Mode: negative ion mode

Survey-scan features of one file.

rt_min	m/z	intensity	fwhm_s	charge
0.08	210.957	1.0e1	3	-
0.08	134.992	1.8e1	8	-
0.10	183.019	1.3e1	6	-
0.10	156.899	8.1e0	3	-
0.11	159.890	6.8e0	4	-
0.12	144.961	6.1e0	3	-
0.13	118.995	1.2e1	8	-
0.14	146.944	2.5e1	9	-
0.15	206.976	2.8e1	9	-
0.18	162.898	1.3e1	7	-
0.18	217.863	1.0e1	5	-
0.18	263.865	1.0e1	8	-
0.19	145.934	1.3e1	6	-
0.19	159.895	1.1e1	5	-
0.19	158.901	6.1e0	6	-
0.21	183.020	1.3e1	5	-
0.22	164.895	6.1e0	3	-
0.23	190.932	1.5e1	5	-
0.23	115.926	5.8e0	4	-
0.24	118.996	1.4e1	4	-
0.24	161.899	5.8e0	5	-
0.25	206.978	2.5e1	3	-
0.27	162.987	2.2e1	12	-
0.29	178.978	1.1e1	5	-
0.30	103.924	9.1e0	3	-
0.32	173.870	1.3e1	8	-
0.32	164.900	8.1e0	5	-
0.34	401.811	6.1e0	3	-
0.36	128.931	5.8e0	3	-
0.40	190.935	1.9e1	5	-
0.40	116.929	1.7e1	2	-
0.40	103.922	1.1e1	9	-
0.40	262.871	9.5e0	4	-
0.41	176.855	8.1e0	5	-
0.41	160.898	8.1e0	4	-
0.41	118.997	6.9e0	3	-
0.41	183.015	1.3e1	7	-
0.41	180.906	1.0e1	8	-
0.43	152.900	6.1e0	6	-
0.45	162.984	1.4e1	9	-
0.46	173.874	1.5e1	6	-
0.48	164.906	6.1e0	4	-
0.50	116.932	1.9e1	6	-
0.51	164.896	8.1e0	7	-
0.51	156.900	6.1e0	4	-
0.52	118.996	9.1e0	2	-
0.52	152.908	8.1e0	4	-
0.52	183.019	1.6e1	5	-
0.52	270.869	5.1e0	4	-
0.53	134.989	1.5e1	9	-
0.55	146.942	2.1e1	11	-
0.55	129.888	6.1e0	3	-
0.56	162.989	1.6e1	4	-
0.57	307.855	7.1e0	5	-
0.58	263.864	8.4e0	4	-
0.61	206.971	2.1e1	5	-
0.62	100.939	6.1e0	4	-
0.64	103.924	1.3e1	8	-
0.65	206.975	2.4e1	3	-
0.65	190.929	1.5e1	3	-
0.66	162.984	1.6e1	7	-
0.66	118.994	1.4e1	7	-
0.66	150.918	6.1e0	4	-
0.67	102.953	3.1e1	8	-
0.67	116.932	1.8e1	9	-
0.68	183.013	1.3e1	4	-
0.71	534.873	4.7e1	3	-
0.71	540.881	3.8e1	3	-
0.71	102.992	3.2e1	2	-
0.72	115.992	6.2e1	4	-
0.72	116.989	5.7e1	4	-
0.72	731.883	5.0e1	3	-
0.72	428.918	3.4e1	3	-
0.73	275.962	5.4e1	5	-
0.73	137.011	4.5e1	4	-
0.73	118.972	2.2e1	4	-
0.73	460.869	1.8e1	3	-
0.73	161.984	5.8e0	3	-
0.74	228.974	3.2e1	3	-
0.78	534.790	5.7e1	2	-
0.85	738.661	6.4e1	4	-
0.85	506.761	7.3e1	5	-
0.86	333.852	6.8e1	4	-
0.86	152.997	4.1e1	5	-
0.87	107.997	5.7e1	5	-
0.87	102.058	4.5e1	4	-
0.87	334.062	2.4e1	3	-
0.87	352.826	2.0e1	3	-
0.88	524.711	1.4e1	3	-
0.89	466.814	6.7e1	6	-
0.89	352.098	5.9e1	3	-
0.89	370.838	3.5e1	3	-
0.89	564.798	2.5e1	4	-
0.90	439.091	7.3e1	4	-
0.91	261.077	6.9e1	6	-
0.91	135.033	5.2e1	4	-
0.91	176.939	4.3e1	4	-
0.91	549.062	4.2e1	4	-
0.91	542.703	2.8e1	3	-
0.91	652.840	2.1e1	3	-
0.91	567.065	4.8e1	4	-
0.93	330.883	6.1e1	6	-
0.93	549.050	4.8e1	6	-
0.94	535.043	6.9e1	6	-
0.94	135.925	6.2e1	4	-
0.94	263.899	4.6e1	3	-
0.94	165.914	3.4e1	3	-
0.95	1261.269	6.9e1	2	-
0.95	275.983	6.6e1	3	-
0.95	559.961	6.1e1	3	-
0.95	129.021	5.1e1	4	-
0.95	561.003	3.7e1	4	-
0.95	184.988	2.8e1	3	-
0.96	306.077	7.3e1	2	-
0.96	1091.007	3.4e1	4	-
0.96	195.908	2.8e1	7	-
0.97	360.722	5.7e1	6	-
0.97	362.721	5.3e1	9	-
0.97	789.004	4.0e1	6	-
0.98	612.967	5.5e1	8	-
0.98	712.937	3.4e1	4	-
0.98	186.864	1.5e1	3	-
0.99	748.889	4.3e1	7	-
0.99	173.014	4.1e1	3	-
0.99	165.910	2.6e1	3	-
0.99	614.959	2.3e1	4	-
1.00	738.944	4.9e1	4	-
1.00	310.951	4.2e1	4	-
1.00	461.838	2.7e1	4	-
1.00	628.921	2.3e1	5	-
1.01	224.808	2.2e1	5	-
1.02	368.825	7.2e1	5	-
1.02	535.034	5.1e1	3	-
1.02	504.745	4.3e1	3	-
1.02	384.789	2.4e1	5	-
1.02	446.878	2.3e1	6	-
1.02	570.058	1.5e1	7	-
1.03	535.043	5.9e1	6	-
1.03	607.080	2.1e1	4	-
1.03	579.015	1.8e1	3	-
1.03	417.944	1.8e1	4	-
1.03	644.042	1.8e1	5	-
1.04	176.028	3.3e1	6	-
1.04	323.900	2.8e1	4	-
1.05	738.924	3.8e1	3	-
1.05	179.060	3.3e1	7	-
1.05	617.972	2.9e1	7	-
1.06	286.812	3.1e1	9	-
1.06	197.917	2.4e1	3	-
1.06	294.939	1.1e1	10	-
1.07	477.032	3.5e1	6	-
1.07	643.184	2.9e1	4	-
1.07	116.933	1.4e1	5	-
1.07	491.992	4.3e1	7	-
1.07	326.925	2.6e1	8	-
1.07	389.016	1.3e1	4	-
1.07	168.899	1.3e1	7	-
1.08	308.930	1.4e1	5	-
1.09	333.062	1.8e1	5	-
1.09	230.853	1.6e1	5	-
1.10	129.021	2.0e1	9	-
1.11	323.895	3.4e1	7	-
1.11	704.986	1.1e1	5	-
1.13	137.012	4.2e1	21	-
1.13	402.969	1.3e1	3	-
1.13	113.026	6.1e0	3	-
1.13	401.951	3.7e1	5	-
1.15	492.001	1.1e1	3	-
1.16	620.008	2.3e1	5	-
1.16	494.924	2.0e1	4	-
1.17	442.005	3.5e1	5	-
1.17	143.046	2.1e1	5	-
1.17	617.960	1.8e1	7	-
1.17	200.955	1.2e1	5	-
1.17	117.018	9.1e0	6	-
1.18	606.068	2.6e1	3	-
1.18	183.019	1.3e1	13	-
1.19	307.086	4.3e1	4	-
1.19	248.856	1.7e1	3	-
1.19	743.013	1.0e1	5	-
1.20	272.091	6.1e1	8	-
1.20	179.050	2.1e1	6	-
1.20	177.036	1.9e1	6	-
1.20	400.947	1.7e1	6	-
1.21	254.080	4.2e1	8	-
1.21	457.965	3.0e1	8	-
1.21	535.029	2.9e1	4	-
1.21	341.932	1.6e1	6	-
1.22	323.030	2.1e1	3	-
1.22	629.876	2.0e1	5	-
1.23	401.955	6.9e1	3	-
1.23	404.981	4.8e1	4	-
1.23	307.082	4.7e1	7	-
1.23	326.917	4.4e1	8	-
1.23	325.911	4.0e1	17	-
1.23	173.009	3.1e1	3	-
1.23	112.989	2.9e1	14	-
1.23	705.052	2.2e1	7	-
1.23	341.909	9.7e0	6	-
1.23	176.031	3.9e1	5	-
1.23	173.013	2.9e1	6	-
1.23	113.026	8.6e0	5	-
1.24	643.178	4.3e1	5	-
1.24	644.840	1.3e1	6	-
1.24	111.013	1.1e1	3	-
1.25	357.863	2.3e1	5	-
1.25	359.220	1.5e1	3	-
1.25	687.103	6.1e0	4	-
1.26	362.027	4.3e1	3	-
1.26	341.114	3.5e1	3	-
1.26	323.899	2.3e1	5	-
1.26	508.923	1.7e1	5	-
1.28	168.892	1.7e1	4	-
1.28	431.956	1.1e1	4	-
1.28	357.626	8.4e0	4	-
1.28	158.938	6.1e0	4	-
1.29	890.953	2.6e1	5	-
1.30	781.227	5.8e1	4	-
1.30	152.902	2.8e1	9	-
1.30	341.118	2.6e1	8	-
1.30	230.855	1.4e1	4	-
1.30	103.921	7.1e0	6	-
1.31	643.168	5.7e1	4	-
1.31	883.018	4.4e1	3	-
1.31	606.056	1.5e1	6	-
1.31	871.951	1.1e1	4	-
1.33	495.945	3.7e1	5	-
1.33	892.944	2.5e1	4	-
1.33	479.958	2.2e1	10	-
1.33	210.095	1.6e1	4	-
1.33	354.069	1.4e1	6	-
1.34	457.963	3.8e1	3	-
1.34	546.871	2.9e1	7	-
1.34	720.024	1.9e1	3	-
1.34	509.911	1.8e1	5	-
1.34	270.843	1.2e1	3	-
1.35	760.034	2.4e1	4	-
1.35	226.880	2.2e1	4	-
1.35	360.217	2.1e1	4	-
1.35	905.900	1.9e1	5	-
1.35	347.909	1.1e1	3	-
1.35	523.019	8.5e0	3	-
1.36	274.995	5.8e1	5	-
1.36	1154.029	5.0e1	7	-
1.36	359.228	4.6e1	3	-
1.36	345.918	4.5e1	3	-
1.36	137.010	3.8e1	3	-
1.37	1131.033	4.8e1	6	-
1.37	410.950	2.4e1	5	-
1.37	186.860	8.1e0	6	-
1.38	248.849	4.9e1	6	-
1.38	868.958	4.3e1	4	-
1.38	494.969	2.0e1	4	-
1.38	721.035	2.0e1	3	-
1.38	145.058	1.4e1	3	-
1.38	427.992	1.2e1	3	-
1.38	791.965	9.0e0	4	-
1.39	770.974	7.1e1	11	-
1.39	807.921	3.6e1	6	-
1.39	867.949	2.5e1	7	-
1.39	611.142	1.3e1	5	-
1.39	1534.058	8.1e0	6	-
1.40	428.955	4.7e1	11	-
1.40	195.035	3.0e1	8	-
1.40	607.896	3.0e1	4	-
1.40	400.006	2.6e1	5	-
1.40	278.075	2.4e1	3	-
1.40	540.906	2.3e1	4	-
1.40	1115.031	1.8e1	8	-
1.40	869.950	1.6e1	6	-
1.40	430.949	9.5e0	3	-
1.40	771.972	7.0e1	8	1
1.40	1132.024	6.4e1	6	-
1.40	740.048	4.0e1	7	-
1.40	834.998	1.9e1	6	-
1.41	458.961	3.1e1	5	-
1.41	152.899	2.7e1	3	-
1.41	195.038	2.7e1	7	-
1.41	439.989	2.7e1	10	-
1.41	1079.061	2.4e1	4	-
1.41	1425.118	1.8e1	3	-
1.42	359.234	5.1e1	4	-
1.42	1154.009	4.4e1	5	-
1.42	495.942	3.0e1	3	-
1.43	868.938	4.8e1	5	-
1.44	759.001	6.7e1	4	-
1.44	1077.064	5.5e1	9	1
1.44	1691.303	3.5e1	6	-
1.44	1424.132	2.9e1	5	1
1.44	1153.015	2.8e1	10	-
1.44	891.193	2.8e1	7	-
1.44	1160.087	2.7e1	5	-
1.44	1162.039	2.0e1	4	-
1.44	555.933	1.5e1	7	-
1.45	359.394	4.2e1	5	-
1.45	554.922	3.9e1	7	-
1.45	360.533	3.4e1	4	-
1.45	651.993	2.1e1	5	-
1.45	723.022	1.7e1	5	-
1.45	195.977	1.5e1	6	-
1.45	1161.061	1.5e1	5	-
1.45	721.032	4.4e1	8	-
1.45	669.087	3.4e1	4	-
1.45	1100.061	2.9e1	9	-
1.45	452.951	2.3e1	5	-
1.45	346.041	2.1e1	5	-
1.45	1102.073	2.0e1	7	-
1.45	820.176	1.7e1	5	-
1.45	1437.074	1.4e1	6	-
1.46	689.080	6.0e1	6	-
1.46	359.228	4.4e1	6	-
1.46	764.033	3.6e1	6	-
1.46	179.053	3.5e1	8	-
1.46	1029.128	2.2e1	3	-
1.46	1063.079	2.2e1	6	-
1.46	1385.144	2.1e1	4	-
1.46	1123.084	2.0e1	4	-
1.46	452.958	1.7e1	8	-
1.46	477.975	1.6e1	6	-
1.46	727.034	1.6e1	6	-
1.47	637.113	6.9e1	6	-
1.47	210.092	6.4e1	8	-
1.47	651.116	3.9e1	4	-
1.47	455.994	3.8e1	7	-
1.47	1423.140	3.6e1	6	-
1.47	1056.134	3.3e1	4	-
1.47	1079.064	2.6e1	4	-
1.47	691.045	2.2e1	6	-
1.47	359.153	2.2e1	5	-
1.47	735.072	2.0e1	6	-
1.47	970.171	2.0e1	7	-
1.47	996.160	1.9e1	4	-
1.47	809.940	1.6e1	5	-
1.47	1386.173	1.6e1	4	-
1.47	511.918	1.4e1	4	-
1.47	116.930	1.3e1	6	-
1.47	840.966	1.1e1	4	-
1.48	969.185	3.5e1	5	-
1.48	330.034	2.5e1	5	-
1.48	1134.033	2.1e1	6	-
1.48	664.094	1.5e1	3	-
1.49	143.049	6.6e1	9	-
1.49	128.038	6.5e1	8	-
1.49	288.069	5.4e1	9	-
1.49	338.070	5.3e1	8	-
1.49	638.083	4.2e1	4	-
1.49	330.043	2.5e1	4	-
1.49	357.002	2.1e1	5	-
1.49	763.086	1.9e1	8	-
1.50	839.131	4.8e1	7	-
1.50	357.805	4.2e1	5	-
1.50	255.083	1.4e1	5	-
1.50	793.000	1.0e1	5	-
1.51	278.076	2.6e1	5	-
1.51	913.255	1.4e1	7	-
1.51	152.896	2.8e1	6	-
1.51	760.029	2.8e1	7	-
1.51	1059.081	2.5e1	4	-
1.51	817.006	2.5e1	3	-
1.51	838.977	1.3e1	5	-
1.52	855.944	1.2e1	4	-
1.53	1023.135	3.6e1	6	-
1.53	410.933	2.4e1	4	-
1.53	743.998	8.1e0	5	-
1.54	410.940	2.4e1	9	-
1.54	890.958	1.7e1	4	-
1.54	361.860	1.4e1	4	-
1.54	251.907	1.4e1	7	-
1.55	1059.103	2.4e1	7	-
1.55	662.090	1.7e1	4	-
1.55	756.707	1.3e1	5	-
1.55	906.920	8.1e0	4	-
1.56	191.021	1.8e1	8	-
1.56	812.969	1.4e1	4	-
1.56	345.918	6.4e1	13	-
1.56	546.858	2.1e1	3	-
1.56	191.026	1.9e1	4	-
1.56	745.036	1.3e1	4	-
1.57	111.010	2.4e1	8	-
1.57	438.990	1.9e1	3	-
1.58	1380.193	3.5e1	6	-
1.58	1098.060	1.7e1	4	-
1.58	412.946	1.0e1	5	-
1.58	163.063	9.1e0	4	-
1.58	156.900	8.1e0	3	-
1.59	523.012	3.2e1	7	-
1.59	820.182	1.2e1	4	-
1.59	266.911	1.2e1	4	-
1.60	743.017	5.3e1	3	-
1.60	765.975	2.2e1	5	-
1.61	1136.040	3.9e1	4	-
1.61	905.888	1.7e1	5	-
1.61	808.919	1.6e1	7	-
1.61	184.869	1.5e1	5	-
1.62	807.928	4.1e1	8	-
1.62	227.023	3.6e1	5	-
1.62	128.936	7.1e0	4	-
1.62	508.910	5.1e1	15	-
1.62	1115.042	3.9e1	6	1
1.62	1138.024	2.8e1	5	-
